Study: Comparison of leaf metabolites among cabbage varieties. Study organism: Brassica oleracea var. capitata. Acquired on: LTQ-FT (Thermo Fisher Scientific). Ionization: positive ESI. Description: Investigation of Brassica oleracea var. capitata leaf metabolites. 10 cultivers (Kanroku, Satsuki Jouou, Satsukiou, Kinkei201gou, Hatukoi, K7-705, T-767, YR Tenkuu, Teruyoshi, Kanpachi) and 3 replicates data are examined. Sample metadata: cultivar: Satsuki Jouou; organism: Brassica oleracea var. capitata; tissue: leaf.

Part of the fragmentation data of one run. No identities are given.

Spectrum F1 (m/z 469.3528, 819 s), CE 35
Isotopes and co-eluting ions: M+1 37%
306.2267 / 12
307.2419 / 100
337.1223 / 17
339.9132 / 25
348.2253 / 13
356.0859 / 17
376.7469 / 13
387.8811 / 12
394.2211 / 11
397.9435 / 17
406.0266 / 11
415.4473 / 30
420.3745 / 38
422.8600 / 25
433.2856 / 12
436.8926 / 17
450.8457 / 28
455.6979 / 34

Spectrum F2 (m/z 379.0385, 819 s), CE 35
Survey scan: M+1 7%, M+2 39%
310.0112 / 32
310.9988 / 100

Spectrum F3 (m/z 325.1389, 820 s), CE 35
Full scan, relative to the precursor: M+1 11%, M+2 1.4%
146.1083 / 100
268.1458 / 15
269.2066 / 10
306.9598 / 15
307.9446 / 83

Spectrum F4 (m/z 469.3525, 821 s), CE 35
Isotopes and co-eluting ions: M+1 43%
191.0037 / 13
251.2040 / 23
301.1494 / 18
303.1193 / 25
307.0114 / 32
317.8854 / 78
340.3645 / 41
349.0836 / 20
362.1689 / 17
366.1459 / 13
379.1355 / 28
393.7847 / 21
400.0708 / 30
404.8950 / 27
408.0998 / 49
420.8327 / 44
451.2625 / 100
459.8170 / 16

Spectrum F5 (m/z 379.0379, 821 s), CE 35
310.0502 / 34
310.9764 / 100

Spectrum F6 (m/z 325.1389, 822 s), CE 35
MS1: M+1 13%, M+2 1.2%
146.1275 / 100
268.2130 / 6
269.2235 / 3
306.7883 / 11
307.8782 / 85

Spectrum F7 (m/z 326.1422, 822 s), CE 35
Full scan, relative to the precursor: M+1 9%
146.1701 / 52
147.1743 / 69
233.1960 / 2
268.2604 / 8
270.2360 / 12
282.1149 / 17
307.9520 / 28
308.8922 / 100

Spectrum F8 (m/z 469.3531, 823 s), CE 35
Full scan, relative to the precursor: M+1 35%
148.9993 / 9
234.9979 / 17
260.8718 / 55
273.2282 / 51
307.1120 / 100
362.1490 / 47
377.0276 / 14
379.0943 / 46
393.9422 / 35
409.9970 / 29
415.3859 / 18
419.8587 / 37
424.2142 / 11
425.0431 / 21
427.7536 / 39
445.8409 / 9
451.3413 / 69
457.2784 / 20

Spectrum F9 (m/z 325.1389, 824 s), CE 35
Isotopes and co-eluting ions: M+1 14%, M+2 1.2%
146.1556 / 100
268.1729 / 4
307.1819 / 11
307.8392 / 81

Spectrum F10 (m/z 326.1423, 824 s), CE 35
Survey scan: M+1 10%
146.1386 / 47
147.0974 / 64
269.2318 / 14
282.1786 / 5
308.8550 / 100

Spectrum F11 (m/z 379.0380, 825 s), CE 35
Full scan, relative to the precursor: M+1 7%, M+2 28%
309.9791 / 34
310.9800 / 100

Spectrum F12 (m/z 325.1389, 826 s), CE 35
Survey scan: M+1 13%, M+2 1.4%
146.1168 / 100
268.2956 / 2
306.0765 / 3
307.0956 / 14
307.8445 / 76

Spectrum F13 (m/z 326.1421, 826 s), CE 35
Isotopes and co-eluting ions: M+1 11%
146.0621 / 41
147.1169 / 75
268.1584 / 5
269.1680 / 14
270.2275 / 2
282.0895 / 7
306.9887 / 4
308.0802 / 18
308.8353 / 100

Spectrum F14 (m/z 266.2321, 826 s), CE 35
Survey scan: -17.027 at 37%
109.1060 / 7
166.0564 / 9
167.1636 / 8
174.1956 / 14
197.1514 / 4
202.0754 / 65
202.9759 / 4
221.1367 / 4
225.1517 / 3
230.1069 / 4
238.0060 / 100
238.9185 / 7
248.1100 / 33
249.0331 / 17
249.9996 / 9
251.0067 / 31
256.7999 / 3
257.7112 / 6

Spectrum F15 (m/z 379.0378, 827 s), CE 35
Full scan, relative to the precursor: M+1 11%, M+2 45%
310.0494 / 41
310.9671 / 100

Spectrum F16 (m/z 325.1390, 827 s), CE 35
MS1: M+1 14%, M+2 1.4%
146.0905 / 98
268.1797 / 8
269.1561 / 3
306.0723 / 3
307.8083 / 100

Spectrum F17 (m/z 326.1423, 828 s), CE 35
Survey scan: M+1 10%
146.0945 / 53
214.9135 / 3
233.1877 / 2
268.1219 / 9
269.1642 / 48
270.2174 / 11
281.9551 / 28
306.2955 / 2
307.3710 / 11
308.2643 / 38
309.0482 / 100

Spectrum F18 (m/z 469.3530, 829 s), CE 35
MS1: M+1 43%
276.0416 / 10
290.2649 / 18
307.1709 / 100
308.2089 / 14
339.8583 / 19
354.7166 / 46
357.3571 / 20
361.1818 / 13
371.7928 / 21
379.8709 / 12
381.3813 / 25
394.1805 / 24
412.3105 / 14
423.1233 / 14
425.1122 / 11
428.2585 / 17
434.2449 / 22
450.6947 / 15

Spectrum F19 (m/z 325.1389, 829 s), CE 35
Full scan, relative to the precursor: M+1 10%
146.1119 / 100
268.2123 / 28
269.2015 / 11
306.9810 / 14
307.7968 / 87

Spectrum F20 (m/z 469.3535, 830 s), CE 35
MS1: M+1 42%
220.7986 / 12
276.3148 / 7
307.0515 / 100
313.1477 / 10
320.9665 / 48
322.7517 / 7
324.0936 / 9
335.2167 / 27
336.9577 / 7
340.0757 / 16
397.7389 / 10
407.0615 / 10
412.4586 / 28
422.3725 / 8
425.0203 / 9
428.8023 / 30
433.2012 / 14
451.2129 / 34

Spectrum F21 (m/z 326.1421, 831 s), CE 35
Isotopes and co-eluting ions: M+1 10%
109.1503 / 3
128.0654 / 3
146.0878 / 40
147.1813 / 46
229.2369 / 3
233.0247 / 6
245.0091 / 8
254.1237 / 3
255.2881 / 3
268.2547 / 25
269.2690 / 100
270.3160 / 33
280.1173 / 5
282.1439 / 71
284.1075 / 4
308.2066 / 38
308.9850 / 64
316.9291 / 7

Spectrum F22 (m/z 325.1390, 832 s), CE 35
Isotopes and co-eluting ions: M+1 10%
146.0979 / 39
212.1110 / 2
268.2097 / 100
269.2322 / 54
307.7260 / 28

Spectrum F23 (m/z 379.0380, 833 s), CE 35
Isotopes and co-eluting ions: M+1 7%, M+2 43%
309.9846 / 33
310.9485 / 100

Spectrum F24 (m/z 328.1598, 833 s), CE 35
103.1278 / 14
118.1049 / 36
148.0836 / 20
149.0658 / 49
166.0254 / 100
284.0609 / 13
309.3654 / 4

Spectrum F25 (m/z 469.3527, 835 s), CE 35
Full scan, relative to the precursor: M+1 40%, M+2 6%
261.2261 / 34
307.1906 / 100
322.0564 / 14
332.6671 / 14
335.1166 / 69
340.2163 / 29
378.3166 / 26
390.9341 / 19
397.0652 / 20
404.7138 / 28
417.3741 / 76
424.1559 / 23
425.0862 / 40
427.7767 / 42
428.4821 / 36
436.7518 / 19
451.1930 / 77
456.2439 / 22

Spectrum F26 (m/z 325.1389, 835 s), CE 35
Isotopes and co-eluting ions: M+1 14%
146.1723 / 27
213.2702 / 3
268.1745 / 90
269.2199 / 100
282.0477 / 3
307.2461 / 10
307.9307 / 22

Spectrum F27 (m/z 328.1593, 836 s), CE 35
118.0717 / 34
148.0603 / 20
149.0847 / 22
166.0074 / 100
284.0943 / 13
295.0573 / 3
309.6924 / 4
310.7086 / 50

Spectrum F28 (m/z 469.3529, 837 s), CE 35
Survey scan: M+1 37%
154.0861 / 6
213.1707 / 11
288.9430 / 7
306.2564 / 12
307.1884 / 23
332.3411 / 5
334.8929 / 10
341.3401 / 12
352.1924 / 6
367.9536 / 10
370.3329 / 19
372.2430 / 6
416.3009 / 6
425.7841 / 7
451.0925 / 100
451.8549 / 8
452.5288 / 6
460.5262 / 6

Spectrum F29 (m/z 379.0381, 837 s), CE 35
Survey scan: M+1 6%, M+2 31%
309.9947 / 35
310.9656 / 100

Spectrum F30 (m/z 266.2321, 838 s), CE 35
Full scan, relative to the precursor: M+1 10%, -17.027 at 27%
166.1465 / 12
167.0208 / 10
170.0980 / 4
175.1607 / 4
198.2150 / 3
202.0296 / 44
203.0621 / 5
210.1716 / 5
223.1536 / 4
224.0713 / 5
225.0480 / 4
237.9771 / 100
238.9424 / 5
248.1204 / 35
249.0406 / 24
249.9504 / 7
250.9907 / 23
256.9644 / 4

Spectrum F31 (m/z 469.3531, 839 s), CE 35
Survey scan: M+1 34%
149.0118 / 17
232.0430 / 34
239.9560 / 22
246.0523 / 17
265.2392 / 17
288.2483 / 22
290.2479 / 17
307.0552 / 32
322.0927 / 27
372.0690 / 25
387.2801 / 23
410.2574 / 19
423.3565 / 33
424.8763 / 31
428.0951 / 27
433.3661 / 50
451.0833 / 100
458.8789 / 21

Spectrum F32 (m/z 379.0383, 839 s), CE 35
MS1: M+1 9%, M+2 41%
309.9196 / 32
311.0008 / 100

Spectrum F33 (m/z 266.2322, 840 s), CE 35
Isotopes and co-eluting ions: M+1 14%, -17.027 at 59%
165.1301 / 2
166.0487 / 9
167.1299 / 6
173.9542 / 11
175.0363 / 4
202.0575 / 48
203.0062 / 3
206.1543 / 5
210.1710 / 4
222.1012 / 3
223.0913 / 8
224.2156 / 4
230.9822 / 3
238.0318 / 100
248.2555 / 17
249.1439 / 47
250.0994 / 5
250.9834 / 22

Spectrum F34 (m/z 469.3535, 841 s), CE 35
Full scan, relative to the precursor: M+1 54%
141.1477 / 17
247.2326 / 8
269.2872 / 18
307.2394 / 27
350.8642 / 17
381.4411 / 30
388.8137 / 10
390.0957 / 15
394.1630 / 20
395.8606 / 22
405.6712 / 12
409.2865 / 13
423.8354 / 11
428.1501 / 10
438.8312 / 12
449.2600 / 10
451.0239 / 100
453.3007 / 26

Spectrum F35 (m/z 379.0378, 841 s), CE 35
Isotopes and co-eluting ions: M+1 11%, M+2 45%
309.9868 / 31
310.9688 / 100

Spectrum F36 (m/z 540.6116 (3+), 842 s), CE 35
333.9618 / 62
344.1513 / 24
345.1954 / 15
376.1432 / 35
395.7328 / 27
404.9929 / 28
418.2876 / 32
456.3063 / 12
470.7841 / 18
494.3608 / 33
497.6959 / 15
503.9163 / 37
509.5473 / 74
522.6168 / 24
637.7589 / 29
677.2573 / 22
688.8419 / 24
736.3862 / 100

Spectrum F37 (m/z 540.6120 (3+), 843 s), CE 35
229.9382 / 16
251.5506 / 26
259.0122 / 15
326.1471 / 17
327.1287 / 20
345.4665 / 18
379.4650 / 21
396.3086 / 38
425.2830 / 14
426.1819 / 27
438.1143 / 23
457.2220 / 16
470.3821 / 19
475.8219 / 49
504.9759 / 28
523.5267 / 29
736.3428 / 100
752.3104 / 18

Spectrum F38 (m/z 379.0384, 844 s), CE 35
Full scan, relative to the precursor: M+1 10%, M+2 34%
310.0012 / 35
310.9788 / 100

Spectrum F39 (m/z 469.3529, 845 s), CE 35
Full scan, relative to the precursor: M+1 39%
288.9759 / 27
307.2163 / 100
310.2574 / 17
318.8520 / 32
322.2318 / 22
329.3086 / 32
340.2674 / 20
355.0270 / 17
388.7181 / 17
393.8105 / 27
416.2094 / 93
423.0791 / 16
425.0109 / 32
427.7970 / 37
445.3810 / 26
451.0708 / 86
452.1429 / 20
460.2304 / 44

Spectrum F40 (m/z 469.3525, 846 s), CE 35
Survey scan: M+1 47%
173.2058 / 30
231.1942 / 17
247.0213 / 18
287.1791 / 21
296.2856 / 15
304.2930 / 13
307.2881 / 49
308.3486 / 16
325.2147 / 24
351.3904 / 11
354.2271 / 41
364.2567 / 12
384.0203 / 14
412.4723 / 25
424.3172 / 14
429.0407 / 42
451.2286 / 100
461.4765 / 48

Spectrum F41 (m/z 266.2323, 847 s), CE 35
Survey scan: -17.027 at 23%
138.1188 / 2
156.2035 / 4
166.0692 / 10
167.0619 / 10
173.9778 / 11
202.0574 / 53
219.8841 / 2
223.1604 / 6
224.1021 / 2
224.9666 / 4
238.0488 / 100
238.9876 / 9
242.9247 / 4
248.1199 / 6
249.1219 / 11
251.1661 / 10
253.0330 / 2
257.0377 / 8

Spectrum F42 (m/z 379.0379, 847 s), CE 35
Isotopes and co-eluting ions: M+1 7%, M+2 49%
309.9962 / 34
310.9877 / 100

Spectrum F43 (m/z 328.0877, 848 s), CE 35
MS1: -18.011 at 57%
118.0669 / 33
148.1619 / 15
165.9903 / 100
284.1200 / 8
310.0896 / 7

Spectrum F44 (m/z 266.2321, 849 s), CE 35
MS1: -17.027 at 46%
137.9796 / 3
161.1871 / 2
166.1386 / 5
167.1289 / 4
173.9186 / 5
192.1409 / 3
202.0588 / 42
206.1352 / 4
210.2600 / 5
220.1486 / 5
224.2816 / 3
234.9819 / 3
236.1643 / 4
237.9373 / 100
239.1667 / 2
249.1119 / 19
250.2162 / 7
251.0771 / 14

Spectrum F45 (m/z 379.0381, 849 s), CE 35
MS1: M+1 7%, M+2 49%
310.1285 / 43
311.0270 / 100

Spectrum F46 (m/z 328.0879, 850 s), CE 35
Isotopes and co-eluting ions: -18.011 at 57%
118.1112 / 38
148.0508 / 18
165.9912 / 100
284.0590 / 7
310.1193 / 8

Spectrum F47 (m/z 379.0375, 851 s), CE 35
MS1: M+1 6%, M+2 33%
310.1348 / 39
311.1130 / 100

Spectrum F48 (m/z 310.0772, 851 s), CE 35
148.0715 / 100
204.0437 / 2
244.0533 / 4
246.0482 / 6
267.8876 / 6
282.0640 / 12

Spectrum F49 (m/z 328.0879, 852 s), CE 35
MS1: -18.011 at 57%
118.0926 / 33
148.0415 / 17
165.9897 / 100
284.0949 / 4
310.0349 / 7

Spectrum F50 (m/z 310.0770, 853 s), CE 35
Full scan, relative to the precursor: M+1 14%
148.0669 / 100
244.1389 / 4
246.0614 / 6
267.9796 / 5
282.0707 / 14

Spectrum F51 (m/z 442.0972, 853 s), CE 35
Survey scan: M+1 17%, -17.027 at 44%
225.2870 / 24
279.3186 / 17
302.2756 / 19
327.0663 / 12
329.2060 / 22
368.2429 / 63
377.1112 / 12
378.1715 / 24
390.8722 / 47
395.8765 / 21
398.3178 / 20
404.7253 / 25
406.3110 / 28
413.6754 / 20
424.1439 / 100
425.0912 / 22
427.2113 / 16
429.7971 / 21

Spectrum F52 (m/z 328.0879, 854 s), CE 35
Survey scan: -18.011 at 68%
118.0230 / 37
148.0886 / 17
166.0317 / 100
284.0009 / 7
310.0539 / 12

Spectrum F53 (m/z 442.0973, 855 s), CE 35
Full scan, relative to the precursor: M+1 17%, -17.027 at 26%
179.0114 / 20
244.2969 / 18
262.2628 / 22
265.0070 / 45
280.1391 / 37
306.2043 / 16
309.0255 / 43
310.0400 / 21
325.1875 / 21
350.3912 / 30
351.7640 / 45
359.9952 / 21
377.4505 / 29
389.3763 / 15
396.2162 / 19
424.2266 / 81
426.8229 / 20
432.9815 / 100

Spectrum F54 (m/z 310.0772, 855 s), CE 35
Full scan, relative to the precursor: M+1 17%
148.0576 / 100
201.9298 / 3
204.0107 / 5
244.0132 / 7
246.0690 / 14
247.1499 / 2
267.9306 / 10
281.9969 / 27
292.1311 / 2

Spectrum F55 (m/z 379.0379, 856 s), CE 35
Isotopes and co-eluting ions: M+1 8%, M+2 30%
309.9771 / 32
310.9944 / 100

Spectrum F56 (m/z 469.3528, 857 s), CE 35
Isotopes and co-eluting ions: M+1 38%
158.1169 / 15
229.9698 / 12
288.1639 / 33
329.3834 / 17
334.7522 / 26
364.2406 / 22
365.3607 / 12
367.2518 / 41
386.9810 / 14
389.0055 / 13
394.4833 / 32
401.3686 / 42
413.0122 / 35
415.0682 / 40
423.1842 / 42
425.2554 / 14
451.1291 / 100
459.9595 / 28

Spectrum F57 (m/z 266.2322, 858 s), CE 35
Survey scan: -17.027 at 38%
138.1665 / 3
144.9375 / 5
166.1251 / 9
167.0067 / 5
174.0917 / 11
176.1303 / 5
200.1309 / 3
202.0977 / 53
221.2260 / 3
223.0668 / 9
224.1882 / 4
225.1885 / 9
237.9582 / 100
238.9540 / 9
249.1219 / 25
250.0690 / 8
251.0844 / 21
257.2507 / 6

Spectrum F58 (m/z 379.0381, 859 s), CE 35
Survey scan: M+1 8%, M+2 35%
309.9550 / 31
310.9284 / 100

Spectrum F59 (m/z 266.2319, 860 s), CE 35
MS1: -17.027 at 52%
129.0557 / 2
161.0587 / 4
174.1887 / 10
192.0083 / 2
202.0665 / 68
203.0877 / 3
207.0699 / 3
222.2060 / 4
223.1878 / 4
225.0562 / 3
238.0167 / 100
239.0007 / 6
248.1228 / 18
249.0762 / 26
250.8542 / 27
252.7203 / 6
256.7178 / 3
258.1919 / 5

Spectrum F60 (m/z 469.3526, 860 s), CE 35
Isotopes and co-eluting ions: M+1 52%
158.1445 / 24
228.1568 / 9
287.6903 / 11
323.2807 / 32
334.2437 / 29
352.3004 / 14
369.2363 / 28
371.1026 / 44
385.3271 / 10
386.7888 / 23
388.4746 / 13
408.8972 / 12
412.3736 / 39
417.7211 / 32
435.6723 / 59
451.1972 / 100
457.7264 / 86
458.4453 / 19
